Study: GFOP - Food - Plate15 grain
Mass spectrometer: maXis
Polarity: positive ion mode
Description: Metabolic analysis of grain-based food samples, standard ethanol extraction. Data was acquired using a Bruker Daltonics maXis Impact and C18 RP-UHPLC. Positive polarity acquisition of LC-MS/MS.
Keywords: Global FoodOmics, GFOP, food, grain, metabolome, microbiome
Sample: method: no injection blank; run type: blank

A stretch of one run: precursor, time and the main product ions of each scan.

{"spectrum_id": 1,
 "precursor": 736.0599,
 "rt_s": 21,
 "ms2": [[115.0385, 17], [149.0119, 13], [167.0244, 8], [376.7325, 4], [377.0205, 10], [622.0249, 35], [623.0418, 6], [644.0099, 100], [645.0110, 18]]}

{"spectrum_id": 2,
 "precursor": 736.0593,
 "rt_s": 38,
 "ms2": [[115.0400, 14], [131.0040, 6], [149.0112, 17], [167.0260, 5], [377.0146, 10], [602.0213, 5], [622.0287, 39], [643.9114, 4], [644.0130, 100], [645.0030, 16]]}

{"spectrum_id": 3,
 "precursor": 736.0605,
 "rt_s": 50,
 "ms2": [[115.0370, 8], [149.0128, 14], [377.0161, 15], [397.0245, 5], [622.0273, 39], [623.0240, 5], [644.0112, 100], [645.0136, 15]]}

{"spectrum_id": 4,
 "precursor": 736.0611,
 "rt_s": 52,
 "ms2": [[115.0370, 10], [131.0010, 10], [149.0157, 6], [167.0206, 8], [377.0171, 10], [622.0306, 32], [623.0406, 5], [644.0102, 100], [645.0157, 12]]}

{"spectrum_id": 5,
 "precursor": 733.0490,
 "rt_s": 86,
 "ms2": [[115.0368, 11], [131.0034, 8], [149.0111, 26], [377.0137, 18], [602.0207, 9], [622.0269, 54], [623.0268, 7], [644.0098, 100], [645.0161, 14]]}

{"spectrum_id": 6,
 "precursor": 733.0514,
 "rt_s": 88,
 "ms2": [[115.0352, 8], [131.0030, 18], [149.0124, 14], [167.0226, 7], [377.0144, 11], [622.0323, 43], [623.0472, 8], [644.0135, 100], [645.0175, 9]]}

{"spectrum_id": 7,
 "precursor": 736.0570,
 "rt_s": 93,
 "ms2": [[115.0366, 16], [131.0022, 12], [149.0095, 12], [167.0195, 8], [377.0166, 20], [622.0234, 40], [623.0310, 5], [644.0132, 100], [645.0131, 14]]}

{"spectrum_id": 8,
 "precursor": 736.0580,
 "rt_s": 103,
 "ms2": [[115.0379, 4], [131.0017, 9], [149.0145, 9], [167.0191, 6], [377.0135, 10], [602.0217, 6], [622.0281, 40], [623.0313, 7], [644.0102, 100], [645.0098, 13], [646.0073, 7]]}

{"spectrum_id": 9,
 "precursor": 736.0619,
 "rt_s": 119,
 "ms2": [[115.0351, 7], [131.0015, 9], [149.0125, 18], [167.0212, 5], [377.0191, 13], [602.0206, 7], [622.0274, 39], [623.0375, 8], [644.0100, 100], [645.0098, 9]]}

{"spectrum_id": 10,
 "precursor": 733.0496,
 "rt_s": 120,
 "ms2": [[115.0377, 21], [130.9990, 12], [149.0098, 11], [167.0239, 7], [377.0080, 12], [602.0258, 11], [622.0331, 50], [644.0113, 100], [645.0170, 11]]}

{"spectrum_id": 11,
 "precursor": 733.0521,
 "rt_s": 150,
 "ms2": [[115.0385, 12], [131.0024, 11], [149.0122, 17], [167.0241, 12], [377.0178, 17], [602.0212, 5], [622.0306, 56], [623.0251, 8], [644.0117, 100], [645.0193, 7]]}

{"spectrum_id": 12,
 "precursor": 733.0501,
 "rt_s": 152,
 "ms2": [[115.0364, 21], [131.0015, 33], [149.0143, 19], [377.0187, 43], [622.0307, 78], [623.0317, 11], [644.0090, 100], [645.0123, 13]]}

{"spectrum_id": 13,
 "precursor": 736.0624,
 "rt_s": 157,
 "ms2": [[115.0378, 9], [131.0023, 10], [149.0132, 6], [167.0239, 8], [377.0168, 18], [602.0258, 6], [622.0272, 39], [623.0320, 5], [644.0113, 100], [645.0115, 18]]}

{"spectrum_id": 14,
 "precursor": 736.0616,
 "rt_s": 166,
 "ms2": [[115.0345, 5], [131.0022, 8], [149.0134, 7], [167.0239, 7], [377.0190, 16], [386.0193, 5], [602.0248, 9], [622.0297, 40], [644.0105, 100], [645.0129, 20]]}

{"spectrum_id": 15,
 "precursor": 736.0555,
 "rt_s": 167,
 "ms2": [[115.0363, 9], [131.0023, 15], [149.0111, 14], [167.0250, 7], [377.0148, 20], [386.0220, 4], [622.0273, 45], [623.0325, 9], [644.0143, 100], [645.0129, 18], [646.0252, 5]]}

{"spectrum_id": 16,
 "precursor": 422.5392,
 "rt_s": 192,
 "ms2": [[131.0015, 83], [149.0156, 94], [167.0221, 100], [327.4980, 46], [376.5110, 39]]}

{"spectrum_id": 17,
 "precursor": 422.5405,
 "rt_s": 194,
 "ms2": [[131.0029, 78], [149.0135, 100], [167.0208, 41], [297.4963, 27], [376.5132, 41]]}

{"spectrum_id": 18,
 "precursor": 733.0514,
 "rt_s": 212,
 "ms2": [[115.0315, 13], [131.0031, 33], [149.0118, 39], [167.0161, 20], [377.0179, 38], [386.0218, 12], [602.0259, 13], [622.0298, 100], [623.0320, 19], [644.0077, 92], [645.0120, 10]]}

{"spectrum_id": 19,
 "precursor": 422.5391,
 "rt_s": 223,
 "ms2": [[131.0008, 99], [149.0133, 100], [167.0223, 37], [331.9527, 22], [393.9717, 28]]}

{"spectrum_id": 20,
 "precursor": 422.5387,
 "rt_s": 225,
 "ms2": [[131.0010, 82], [149.0137, 100], [167.0221, 35], [288.4884, 18], [297.4843, 24], [298.4956, 22], [307.4924, 21], [376.5105, 21]]}

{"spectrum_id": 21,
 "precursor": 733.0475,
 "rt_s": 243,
 "ms2": [[79.9330, 7], [115.0365, 20], [131.0039, 21], [149.0125, 44], [167.0246, 13], [377.0152, 34], [602.0178, 10], [622.0318, 78], [644.0139, 100], [645.0123, 8]]}

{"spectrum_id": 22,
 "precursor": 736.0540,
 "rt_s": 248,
 "ms2": [[115.0386, 17], [131.0026, 10], [149.0118, 16], [377.0161, 13], [602.0253, 8], [622.0283, 53], [623.0141, 6], [644.0096, 100], [645.0108, 16], [646.0179, 5]]}

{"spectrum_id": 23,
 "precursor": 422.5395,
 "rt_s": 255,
 "ms2": [[131.0025, 100], [149.0119, 83], [167.0235, 51], [393.9761, 18]]}

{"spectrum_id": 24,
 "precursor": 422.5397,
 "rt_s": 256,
 "ms2": [[86.9722, 17], [131.0027, 100], [149.0145, 92], [167.0266, 20]]}

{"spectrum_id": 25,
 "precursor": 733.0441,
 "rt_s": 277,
 "ms2": [[115.0362, 27], [131.0024, 19], [149.0100, 41], [167.0259, 13], [377.0202, 19], [602.0167, 10], [622.0328, 100], [623.0394, 9], [643.9496, 10], [644.0075, 88], [645.0179, 8]]}

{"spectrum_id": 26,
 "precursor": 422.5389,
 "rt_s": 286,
 "ms2": [[112.9900, 20], [131.0031, 75], [149.0125, 100], [150.0256, 17], [167.0224, 42]]}

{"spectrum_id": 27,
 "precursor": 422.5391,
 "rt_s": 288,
 "ms2": [[131.0023, 100], [149.0136, 93], [167.0222, 31], [393.9727, 18], [415.9730, 15]]}

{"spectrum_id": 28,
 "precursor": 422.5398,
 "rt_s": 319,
 "ms2": [[131.0011, 61], [149.0128, 100], [167.0258, 24], [297.4956, 11], [307.4906, 12], [338.4906, 12], [376.5211, 17]]}

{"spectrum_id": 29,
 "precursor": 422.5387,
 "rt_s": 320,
 "ms2": [[131.0017, 52], [149.0126, 100], [167.0207, 33], [288.4819, 13], [376.5182, 14]]}

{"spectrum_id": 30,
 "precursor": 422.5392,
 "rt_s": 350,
 "ms2": [[98.9742, 15], [112.9913, 13], [131.0031, 58], [149.0129, 100], [150.0289, 12], [167.0238, 15], [413.9829, 14]]}

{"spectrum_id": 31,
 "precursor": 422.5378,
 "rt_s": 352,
 "ms2": [[131.0023, 58], [149.0122, 100], [167.0230, 22], [185.0316, 11]]}

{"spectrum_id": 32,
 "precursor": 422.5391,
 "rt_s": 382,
 "ms2": [[98.9773, 20], [131.0004, 62], [149.0116, 100], [167.0242, 56], [203.0557, 19]]}

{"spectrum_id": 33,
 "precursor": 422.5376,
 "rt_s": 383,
 "ms2": [[112.9844, 19], [131.0015, 95], [149.0137, 100], [167.0242, 39], [177.0077, 23], [269.9397, 20]]}

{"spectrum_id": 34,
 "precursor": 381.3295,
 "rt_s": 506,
 "ms2": [[111.0376, 11], [113.0163, 5], [129.0475, 24], [145.0417, 19], [184.0741, 12], [363.3164, 10], [364.3246, 6], [365.3022, 7], [381.3293, 100]]}

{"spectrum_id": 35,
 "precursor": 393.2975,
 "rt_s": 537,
 "ms2": [[86.0966, 4], [124.9996, 9], [184.0740, 100], [185.0785, 11], [236.2371, 38], [250.2538, 9], [264.2705, 33], [265.2744, 8], [393.2962, 17]]}

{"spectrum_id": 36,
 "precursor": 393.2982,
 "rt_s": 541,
 "ms2": [[124.9996, 7], [149.0230, 4], [184.0728, 100], [185.0779, 7], [236.2355, 28], [237.2383, 8], [250.2542, 13], [264.2666, 29], [265.2668, 5], [393.2976, 13]]}

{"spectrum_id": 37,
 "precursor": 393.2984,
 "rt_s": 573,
 "ms2": [[125.0017, 12], [184.0736, 100], [185.0763, 8], [236.2373, 31], [237.2376, 5], [250.2529, 13], [264.2689, 22], [393.2965, 10]]}

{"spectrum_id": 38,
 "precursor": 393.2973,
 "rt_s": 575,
 "ms2": [[125.0008, 13], [184.0737, 100], [236.2378, 25], [237.2420, 10], [250.2556, 10], [264.2682, 23], [265.2707, 6], [393.2964, 11]]}

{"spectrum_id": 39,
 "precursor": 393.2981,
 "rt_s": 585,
 "ms2": [[86.0976, 4], [125.0008, 12], [149.0244, 19], [184.0733, 100], [185.0759, 6], [236.2363, 30], [237.2379, 5], [250.2522, 6], [264.2684, 30], [265.2768, 4], [393.2986, 12]]}

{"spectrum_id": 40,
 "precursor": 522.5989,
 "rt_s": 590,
 "ms2": [[381.3327, 6], [520.5834, 8], [522.5977, 100]]}

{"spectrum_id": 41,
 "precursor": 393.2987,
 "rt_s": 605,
 "ms2": [[86.0980, 7], [125.0011, 15], [184.0728, 100], [185.0758, 7], [236.2385, 38], [237.2456, 6], [250.2505, 12], [264.2701, 25], [265.2712, 5], [393.3009, 5]]}

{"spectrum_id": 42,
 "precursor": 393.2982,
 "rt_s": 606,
 "ms2": [[125.0013, 11], [149.0228, 5], [184.0740, 100], [185.0795, 7], [236.2375, 25], [237.2416, 7], [250.2527, 7], [264.2694, 24]]}

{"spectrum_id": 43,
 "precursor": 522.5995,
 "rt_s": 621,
 "ms2": [[190.9042, 4], [381.3339, 5], [520.5859, 9], [522.5974, 100]]}

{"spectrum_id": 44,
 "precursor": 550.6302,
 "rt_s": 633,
 "ms2": [[203.0552, 4], [548.0544, 7], [550.6290, 100]]}

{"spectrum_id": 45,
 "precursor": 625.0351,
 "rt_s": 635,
 "ms2": [[540.0059, 11], [622.0291, 100], [623.0314, 18]]}

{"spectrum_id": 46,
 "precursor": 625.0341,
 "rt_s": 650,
 "ms2": [[540.0059, 10], [622.0289, 100], [623.0318, 17]]}

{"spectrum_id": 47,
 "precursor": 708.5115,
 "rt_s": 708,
 "ms2": [[439.2048, 12], [440.2118, 4], [495.2658, 55], [496.2692, 24], [551.3301, 73], [552.3286, 25], [553.3427, 6], [607.3911, 100], [608.3954, 40], [609.3952, 8], [663.4514, 91], [664.4584, 40], [665.4602, 10], [708.5049, 4]]}

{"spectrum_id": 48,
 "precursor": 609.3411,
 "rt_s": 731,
 "ms2": [[607.3071, 5], [609.3399, 100]]}

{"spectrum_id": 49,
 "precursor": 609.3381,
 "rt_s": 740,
 "ms2": [[282.3202, 4], [607.3336, 5], [607.4092, 5], [607.5324, 4], [609.3404, 100]]}

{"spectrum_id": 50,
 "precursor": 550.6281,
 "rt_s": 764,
 "ms2": [[115.9642, 4], [550.6275, 100]]}

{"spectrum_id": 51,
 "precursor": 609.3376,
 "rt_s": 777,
 "ms2": [[607.3276, 7], [607.4118, 4], [607.5259, 4], [609.3413, 100]]}

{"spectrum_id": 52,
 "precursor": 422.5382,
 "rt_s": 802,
 "ms2": [[131.0022, 96], [149.0117, 100], [164.9827, 17], [167.0240, 27], [226.8950, 17], [304.9023, 19], [331.2095, 15], [375.2190, 18], [415.9705, 13]]}

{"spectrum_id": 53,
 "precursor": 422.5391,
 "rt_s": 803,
 "ms2": [[100.9908, 25], [112.9900, 28], [131.0032, 96], [149.0148, 100], [164.9848, 22], [167.0229, 71], [223.0508, 19], [355.1914, 19], [393.9697, 22], [413.9771, 19]]}

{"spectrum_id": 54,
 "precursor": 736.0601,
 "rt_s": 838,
 "ms2": [[115.0365, 8], [149.0095, 11], [377.0222, 13], [386.0048, 6], [622.0305, 36], [644.0101, 100], [645.0167, 17]]}
